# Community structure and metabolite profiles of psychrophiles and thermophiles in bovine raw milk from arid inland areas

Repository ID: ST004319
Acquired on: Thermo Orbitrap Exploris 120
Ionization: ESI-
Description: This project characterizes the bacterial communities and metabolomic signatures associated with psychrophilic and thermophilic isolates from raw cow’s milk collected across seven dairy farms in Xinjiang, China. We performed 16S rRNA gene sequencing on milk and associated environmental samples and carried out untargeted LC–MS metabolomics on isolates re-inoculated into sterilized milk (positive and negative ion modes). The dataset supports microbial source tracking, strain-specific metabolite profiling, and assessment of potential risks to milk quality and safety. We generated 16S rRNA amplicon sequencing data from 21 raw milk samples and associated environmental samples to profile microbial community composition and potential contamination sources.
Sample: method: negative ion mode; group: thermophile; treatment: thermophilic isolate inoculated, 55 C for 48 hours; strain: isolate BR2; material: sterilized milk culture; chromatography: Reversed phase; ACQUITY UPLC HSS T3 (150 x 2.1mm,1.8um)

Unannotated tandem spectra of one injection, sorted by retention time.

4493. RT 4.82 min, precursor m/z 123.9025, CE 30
strong (>30%): 123.9025
medium (5-30%): 43.4964 52.1837 63.0988 108.0983

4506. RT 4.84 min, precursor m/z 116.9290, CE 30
strong (>30%): 116.9290
weak (<5%): 73.0298 99.9262

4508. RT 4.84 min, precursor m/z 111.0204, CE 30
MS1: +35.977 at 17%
strong (>30%): 41.9988 111.0202
medium (5-30%): 44.3924

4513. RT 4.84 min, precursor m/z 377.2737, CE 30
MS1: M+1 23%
strong (>30%): 90.4473 96.7258 107.6010 116.9291 153.4306 183.5071

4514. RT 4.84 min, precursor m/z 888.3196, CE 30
strong (>30%): 112.2167 119.5989 234.6023 480.4156 786.9720

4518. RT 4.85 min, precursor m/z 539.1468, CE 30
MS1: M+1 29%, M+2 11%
strong (>30%): 80.9655 116.9288 131.0364 213.0978 217.0910 281.0551 351.2549 360.7744

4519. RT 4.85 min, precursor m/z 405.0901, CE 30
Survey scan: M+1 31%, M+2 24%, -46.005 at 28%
strong (>30%): 97.0806 137.1414 178.0866 219.9830 226.9868 232.9575 373.9422

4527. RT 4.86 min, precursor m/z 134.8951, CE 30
strong (>30%): 134.8952
weak (<5%): 52.9413 116.0595

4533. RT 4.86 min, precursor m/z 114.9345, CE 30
strong (>30%): 114.9346
weak (<5%): 49.0792 71.0142

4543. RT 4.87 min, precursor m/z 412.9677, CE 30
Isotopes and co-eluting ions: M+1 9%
strong (>30%): 58.8100 72.0589 78.4837 100.5120 371.8629

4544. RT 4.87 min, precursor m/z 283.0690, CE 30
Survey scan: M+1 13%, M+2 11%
strong (>30%): 80.9655
weak (<5%): 50.9838 74.0097 148.8376 185.0302 265.1828 267.9424

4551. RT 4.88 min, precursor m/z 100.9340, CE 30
strong (>30%): 100.9340
medium (5-30%): 73.0298
weak (<5%): 57.0348 59.0140
